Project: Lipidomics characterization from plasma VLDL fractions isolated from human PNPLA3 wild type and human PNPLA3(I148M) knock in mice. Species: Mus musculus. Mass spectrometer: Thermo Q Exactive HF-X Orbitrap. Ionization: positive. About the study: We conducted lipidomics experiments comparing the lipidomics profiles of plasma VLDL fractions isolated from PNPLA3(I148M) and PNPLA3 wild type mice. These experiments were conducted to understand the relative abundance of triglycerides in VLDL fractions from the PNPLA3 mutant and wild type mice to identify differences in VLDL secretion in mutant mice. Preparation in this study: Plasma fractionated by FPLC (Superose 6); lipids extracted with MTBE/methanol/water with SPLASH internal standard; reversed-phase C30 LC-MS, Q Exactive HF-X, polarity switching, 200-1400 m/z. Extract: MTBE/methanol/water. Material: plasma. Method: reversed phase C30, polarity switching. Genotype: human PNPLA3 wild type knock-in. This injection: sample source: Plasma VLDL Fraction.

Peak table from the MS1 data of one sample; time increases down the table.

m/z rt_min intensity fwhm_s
281.1599 18.01 1.1e5 9
293.1970 18.01 1.1e5 11
285.1922 18.01 1.1e5 11
649.6612 18.03 1.1e5 11
281.1724 18.06 1.1e5 5
550.8751 18.07 3.5e5 4
243.0195 18.07 1.2e5 8
211.1441 18.07 1.2e5 25
759.6737 18.09 1.4e5 17
365.1925 18.09 1.4e5 51
381.3405 18.09 1.3e5 19
341.1571 18.09 1.2e5 15
327.2019 18.09 1.0e5 10
665.5999 18.10 2.1e5 44
697.6610 18.10 1.3e5 6
210.1701 18.10 1.1e5 24
216.1595 18.10 1.1e5 12
719.6465 18.12 4.0e5 11
246.1205 18.12 1.3e5 9
381.1497 18.12 1.3e5 18
272.1857 18.12 1.3e5 37
520.3336 18.12 1.3e5 9
341.2299 18.12 1.2e5 53
939.8505 18.12 1.2e5 9
366.1395 18.12 1.1e5 12
506.5132 18.12 1.1e5 7
714.6889 18.13 2.8e5 6
311.1447 18.13 1.2e5 25
266.1476 18.13 1.1e5 11
294.9389 18.15 1.5e5 189
605.6000 18.16 2.7e5 141
311.1827 18.16 1.8e5 414
240.1809 18.16 1.2e5 17
533.5411 18.18 4.6e5 152
221.1013 18.18 1.9e5 63
513.4200 18.18 1.4e5 64
220.9347 18.18 1.2e5 18
207.1494 18.19 1.4e5 32
301.1263 18.19 1.2e5 9
281.1600 18.19 1.2e5 6
